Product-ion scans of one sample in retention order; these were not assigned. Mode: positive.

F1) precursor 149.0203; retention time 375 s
#1 94.0383 6.6
#2 105.0308 6.8
#3 106.0365 9.0
#4 121.0267 19.0
#5 122.0323 10.9
#6 126.9765 5.6
#7 130.0100 5.6
#8 131.0479 5.4
#9 131.9987 5.4
#10 147.1165 4.1
#11 149.0222 100.0

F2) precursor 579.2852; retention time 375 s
#1 140.9819 4.6
#2 156.9953 4.8
#3 163.0055 4.4
#4 197.1575 4.8
#5 235.0640 6.5
#6 301.1382 100.0
#7 302.1413 21.5
#8 303.1398 5.9
#9 319.1904 6.1
#10 337.2005 15.3
#11 338.2037 10.3
#12 353.3263 4.6
#13 355.2119 10.9
#14 365.1318 6.7
#15 415.2130 5.0
#16 555.3843 5.0
#17 576.3237 4.8
#18 577.3272 15.1

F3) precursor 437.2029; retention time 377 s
#1 146.9694 8.1
#2 204.9847 6.4
#3 222.9879 6.6
#4 235.0612 13.0
#5 241.0003 7.6
#6 253.0712 13.5
#7 261.0417 14.0
#8 279.0535 12.5
#9 279.1040 6.6
#10 280.0564 9.7
#11 297.0605 23.4
#12 301.1378 10.9
#13 307.1342 22.4
#14 307.2027 7.4
#15 307.2467 7.1
#16 315.0754 8.9
#17 428.7183 6.6
#18 437.2056 100.0

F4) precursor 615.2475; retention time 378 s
#1 91.0584 3.1
#2 133.0859 3.2
#3 219.0241 3.2
#4 265.7104 3.2
#5 301.1388 12.1
#6 319.2248 4.4
#7 337.1025 100.0
#8 337.1616 3.4
#9 338.1054 19.2
#10 411.2722 3.0
#11 577.3911 5.8
#12 579.3896 4.6
#13 595.3990 5.8
#14 596.4008 4.2
#15 597.4638 4.7
#16 613.3295 5.7
#17 613.3937 3.5
#18 613.4911 4.0

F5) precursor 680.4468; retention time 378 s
#1 337.1027 40.6
#2 338.1068 11.1
#3 361.2366 4.6
#4 365.1337 100.0
#5 366.1360 35.5
#6 367.1405 8.7
#7 367.2483 4.9
#8 385.1657 4.6
#9 403.2701 6.0
#10 466.3848 4.6
#11 531.2183 4.6
#12 582.3934 6.9
#13 600.4074 5.3
#14 600.4594 6.7
#15 615.7675 5.1
#16 628.4447 11.0
#17 629.4569 5.7
#18 678.4185 4.4

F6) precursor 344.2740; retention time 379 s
#1 94.0633 4.3
#2 101.0571 4.0
#3 105.0329 43.9
#4 106.0348 4.5
#5 109.0976 4.1
#6 125.0948 5.3
#7 130.1572 4.5
#8 135.0796 3.6
#9 163.0748 100.0
#10 164.0770 20.7
#11 188.2026 3.6
#12 189.1284 3.6
#13 234.0317 4.0
#14 301.1422 11.4
#15 302.1449 3.8
#16 303.1920 5.0
#17 327.1898 4.1
#18 342.3081 7.6

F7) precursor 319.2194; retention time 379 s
#1 105.0312 2.7
#2 107.0391 3.5
#3 155.0591 5.0
#4 227.8711 4.1
#5 233.2233 4.6
#6 241.1597 3.4
#7 266.9986 3.7
#8 279.2208 3.4
#9 301.1495 3.4
#10 317.2091 21.5
#11 319.2231 100.0

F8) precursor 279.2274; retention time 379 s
#1 93.0710 6.5
#2 98.1050 6.5
#3 109.0996 9.7
#4 110.1009 6.5
#5 121.0276 15.4
#6 121.0673 7.0
#7 123.1189 9.5
#8 127.1094 10.3
#9 141.0905 7.0
#10 149.0224 100.0
#11 150.0235 6.8
#12 155.1396 7.3
#13 167.1049 6.8
#14 169.1196 20.0
#15 171.1182 7.0
#16 177.1251 11.1
#17 193.1572 8.4
#18 261.2344 7.8

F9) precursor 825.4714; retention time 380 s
#1 104.1098 30.8
#2 227.1258 83.3
#3 245.1362 96.1
#4 245.8919 30.8
#5 246.9179 47.4
#6 263.9092 75.6
#7 313.2715 100.0
#8 337.9004 50.0
#9 449.9136 34.6
#10 469.9144 82.0
#11 483.3682 44.9
#12 484.3563 41.0
#13 502.3833 37.2
#14 579.9485 53.9
#15 583.9293 42.3
#16 661.1080 30.8
#17 693.9501 34.6
#18 822.0399 46.1

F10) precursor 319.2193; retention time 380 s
#1 125.0927 4.1
#2 129.0549 6.8
#3 149.0590 5.5
#4 150.0634 6.8
#5 151.0699 7.7
#6 151.1102 4.9
#7 155.0878 5.5
#8 156.0972 7.4
#9 172.0733 5.8
#10 177.0933 5.8
#11 189.1639 7.4
#12 227.0616 4.9
#13 280.2313 5.5
#14 303.2301 5.8
#15 317.2005 13.1
#16 319.2230 100.0

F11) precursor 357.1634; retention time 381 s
#1 91.0605 5.0
#2 105.0320 45.7
#3 120.0544 6.3
#4 135.0795 5.3
#5 163.0737 100.0
#6 168.0907 5.5
#7 177.0896 30.6
#8 178.0912 11.6
#9 191.1790 5.5
#10 199.1107 5.5
#11 205.1454 5.0
#12 222.1926 5.8
#13 279.2290 5.5
#14 289.1407 5.3
#15 331.2915 5.3
#16 341.2112 6.3
#17 355.1409 6.3
#18 355.2809 6.1

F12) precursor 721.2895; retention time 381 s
#1 105.0316 9.6
#2 107.0864 10.0
#3 177.0958 9.6
#4 184.0735 14.7
#5 191.1378 9.6
#6 221.0974 9.2
#7 255.1582 9.6
#8 271.1436 10.8
#9 319.0487 9.2
#10 353.1862 9.2
#11 365.1335 86.5
#12 366.1400 46.2
#13 379.1504 100.0
#14 380.1507 34.7
#15 381.1662 13.9
#16 393.2731 9.6
#17 522.3519 8.8
#18 719.4677 14.3

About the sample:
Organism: Homo sapiens
Acquired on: maXis
Material: skin swab
Study: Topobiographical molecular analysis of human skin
